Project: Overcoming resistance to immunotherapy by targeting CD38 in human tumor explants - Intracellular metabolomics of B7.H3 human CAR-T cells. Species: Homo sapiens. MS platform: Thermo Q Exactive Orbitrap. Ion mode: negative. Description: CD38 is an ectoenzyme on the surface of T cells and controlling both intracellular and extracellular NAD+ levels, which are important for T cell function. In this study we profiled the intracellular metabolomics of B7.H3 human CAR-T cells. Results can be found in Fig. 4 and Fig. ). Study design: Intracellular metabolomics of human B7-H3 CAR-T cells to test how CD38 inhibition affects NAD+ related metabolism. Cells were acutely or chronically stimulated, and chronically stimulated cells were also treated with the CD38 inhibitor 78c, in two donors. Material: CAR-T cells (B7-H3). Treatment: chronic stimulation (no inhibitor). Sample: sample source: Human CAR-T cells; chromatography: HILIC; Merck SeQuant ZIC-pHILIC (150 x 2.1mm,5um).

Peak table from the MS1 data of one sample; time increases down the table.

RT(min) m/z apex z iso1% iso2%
2.16 153.067 9.2e5 - - -
2.16 112.040 8.7e5 - - -
2.16 202.062 8.6e5 - - -
2.16 139.015 8.3e5 - - -
2.16 224.094 7.9e5 - - -
2.16 164.059 7.7e5 - - -
2.16 197.057 7.6e5 - - -
2.16 261.099 7.6e5 - - -
2.16 264.100 7.3e5 - - -
2.16 124.040 7.2e5 - - -
2.16 114.019 7.0e5 - - -
2.16 137.072 7.0e5 - - -
2.16 186.042 6.7e5 - - -
2.16 259.084 6.7e5 - - -
2.16 187.098 6.4e5 - - -
2.16 265.083 6.2e5 - - -
2.16 193.062 6.2e5 - - -
2.16 209.057 6.1e5 - - -
2.16 227.093 6.0e5 - - -
2.16 234.088 6.0e5 - - -
2.16 292.094 5.7e5 - - -
2.16 138.020 5.7e5 - - -
2.16 224.057 5.6e5 - - -
2.16 241.073 5.6e5 - - -
2.16 261.063 5.4e5 - - -
2.16 276.099 5.4e5 - - -
2.16 247.120 5.3e5 - - -
2.16 195.041 5.1e5 - - -
2.16 207.077 5.1e5 - - -
2.16 232.073 5.0e5 - - -
2.16 199.098 4.6e5 - - -
2.16 257.104 4.6e5 - - -
2.16 235.073 4.5e5 - - -
2.16 207.041 4.2e5 - - -
2.18 255.088 8.3e5 - - -
2.18 301.130 7.3e5 - - -
2.18 301.121 7.1e5 - - -
2.18 403.126 6.1e5 - - -
2.18 191.046 5.6e5 - - -
2.18 246.088 5.4e5 - - -
2.18 262.083 4.3e5 - - -
2.18 127.076 3.9e5 - - -
2.18 331.141 2.9e5 - - -
2.18 419.121 2.3e5 - - -
2.18 347.136 2.2e5 - - -
2.18 317.125 2.1e5 - - -
2.20 477.118 1.5e6 - - -
2.20 321.072 7.7e5 - - -
2.20 175.025 6.0e5 - - -
2.20 277.083 5.2e5 - - -
2.20 493.113 5.0e5 - - -
2.20 526.164 4.9e5 - - -
2.20 258.088 4.7e5 - - -
2.20 274.083 4.6e5 - - -
2.20 157.087 4.5e5 - - -
2.20 258.119 4.3e5 - - -
2.20 320.088 4.1e5 - - -
2.20 318.073 4.0e5 - - -
2.20 263.067 3.7e5 - - -
2.20 322.056 3.5e5 - - -
2.20 453.234 2.9e5 - - -
2.20 505.120 2.8e5 - - -
2.20 248.104 2.6e5 - - -
2.20 217.062 2.4e5 - - -
2.20 257.056 2.4e5 - - -
2.20 79.957 2.4e5 - - -
2.20 163.076 2.3e5 - - -
2.20 221.125 2.1e5 - - -
2.20 221.056 1.9e5 - - -
2.20 521.115 1.9e5 - - -
2.20 301.094 1.8e5 - - -
2.22 267.098 1.1e6 1 15 -
2.22 235.036 3.8e5 - - -
2.22 561.148 3.6e5 - - -
2.22 452.095 2.3e5 - - -
2.22 231.077 1.9e5 - - -
2.26 391.081 1.3e6 1 17 -
2.26 339.083 4.3e5 - - -
2.26 154.022 4.2e5 - - -
2.26 207.012 2.9e5 - - -
2.26 178.034 2.3e5 - - -
2.27 135.051 5.2e5 - - -
2.29 100.985 1.4e6 - - -
2.29 95.025 3.7e5 - - -
2.31 199.024 5.1e5 - - -
2.31 275.067 2.4e5 - - -
2.33 136.053 4.7e5 - - -
2.33 232.924 4.1e5 - - -
2.33 115.003 3.4e5 - - -
2.33 319.057 1.7e5 - - -
2.35 107.061 1.8e6 1 7 -
2.35 129.055 1.4e6 - - -
2.35 497.092 2.3e5 - - -
2.35 198.040 2.2e5 - - -
2.35 136.027 1.8e5 - - -
2.39 152.054 1.8e6 - - -
2.39 167.046 9.3e5 - - -
2.39 145.014 5.6e5 - - -
2.39 135.051 5.3e5 - - -
2.39 135.063 2.4e5 - - -
2.39 137.060 1.7e5 - - -
2.41 507.100 8.4e5 1 26 -
2.41 259.033 6.8e5 1 12 -
2.41 152.035 4.5e5 - - -
2.41 229.023 3.5e5 - - -
2.41 99.009 1.8e5 - - -
2.43 112.985 1.6e6 - - -
2.43 213.963 5.7e5 - - -
2.43 203.002 3.4e5 - - -
2.43 347.017 2.7e5 - - -
2.43 419.002 2.7e5 - - -
2.43 135.049 2.0e5 - - -
2.45 336.976 2.4e5 - - -
2.47 150.039 2.3e5 - - -
2.47 411.017 2.1e5 - - -
2.47 108.045 2.0e5 - - -
2.49 172.991 5.4e5 - - -
2.49 143.035 2.2e5 - - -
2.51 116.907 1.7e6 - - -
2.51 162.894 6.3e5 - - -
2.51 160.897 6.0e5 - - -
2.51 120.901 5.1e5 - - -
2.51 164.891 2.1e5 - - -
2.51 151.040 1.9e5 - - -
2.53 132.057 1.8e6 - - -
2.53 118.904 1.6e6 - - -
2.53 149.001 1.2e6 - - -
2.53 145.052 1.1e6 - - -
2.53 171.067 9.4e5 - - -
2.53 121.052 8.6e5 - - -
2.53 232.924 7.9e5 - - -
2.53 163.062 7.5e5 - - -
2.53 157.052 7.3e5 - - -
2.53 159.067 5.6e5 - - -
2.53 118.041 5.5e5 - - -
2.53 130.041 5.4e5 - - -
2.53 147.067 4.2e5 - - -
2.53 175.062 4.1e5 - - -
2.53 198.078 3.4e5 - - -
2.53 162.067 3.2e5 - - -
2.53 144.056 2.9e5 - - -
2.53 186.078 2.8e5 - - -
2.53 177.078 2.8e5 - - -
2.53 265.082 2.8e5 - - -
2.53 200.094 2.7e5 - - -
2.53 202.073 2.6e5 - - -
2.53 185.082 2.5e5 - - -
2.53 195.077 2.1e5 - - -
2.53 194.940 1.9e5 - - -
2.56 113.024 2.8e5 - - -
2.56 143.071 2.0e5 - - -
2.60 74.991 7.5e5 - - -
2.60 93.001 3.6e5 - - -
2.60 293.077 2.7e5 - - -
2.60 169.014 2.7e5 - - -
2.62 92.021 7.1e5 - - -
2.66 239.019 6.7e5 1 11 -
2.68 197.009 3.1e5 - - -
2.70 83.014 4.3e5 - - -
2.70 301.056 2.1e5 - - -
2.72 336.898 2.1e5 - - -
2.72 169.062 2.1e5 - - -
2.74 129.019 1.6e6 1 6 -
2.74 179.046 1.3e6 - - -
2.74 194.905 5.3e5 - - -
2.74 181.991 2.0e5 - - -
2.76 154.998 9.4e5 - - -
2.78 259.072 3.9e5 - - -
2.80 132.057 1.0e6 - - -
2.80 204.051 8.2e5 - - -
2.80 192.066 7.8e5 - - -
2.80 121.052 6.2e5 - - -
2.80 171.067 5.3e5 - - -
2.80 130.041 3.5e5 - - -
2.80 233.056 2.1e5 - - -
2.80 269.077 1.9e5 - - -
2.82 217.035 4.8e5 1 13 -
2.82 295.093 2.8e5 - - -
2.84 84.009 1.1e6 - - -
2.84 323.088 3.2e5 1 16 -
2.84 338.099 1.7e5 - - -
2.86 115.040 2.8e5 - - -
2.87 163.051 1.5e6 - - -
2.89 193.062 1.6e6 1 10 -
2.89 105.019 7.0e5 - - -
2.89 223.036 3.0e5 - - -
2.91 101.061 1.7e6 1 6 -
2.91 128.035 1.4e6 1 5 -
2.91 188.986 3.6e5 - - -
2.91 155.046 2.5e5 - - -
2.93 136.040 2.8e5 - - -
2.93 72.009 2.4e5 - - -
2.93 194.046 2.3e5 - - -
2.95 87.009 1.1e6 - - -
2.95 153.067 1.0e6 1 10 -
2.95 98.025 6.7e5 - - -
2.95 247.045 2.9e5 - - -
2.95 210.060 2.7e5 - - -
2.95 336.083 2.1e5 - - -
2.95 241.035 2.0e5 - - -
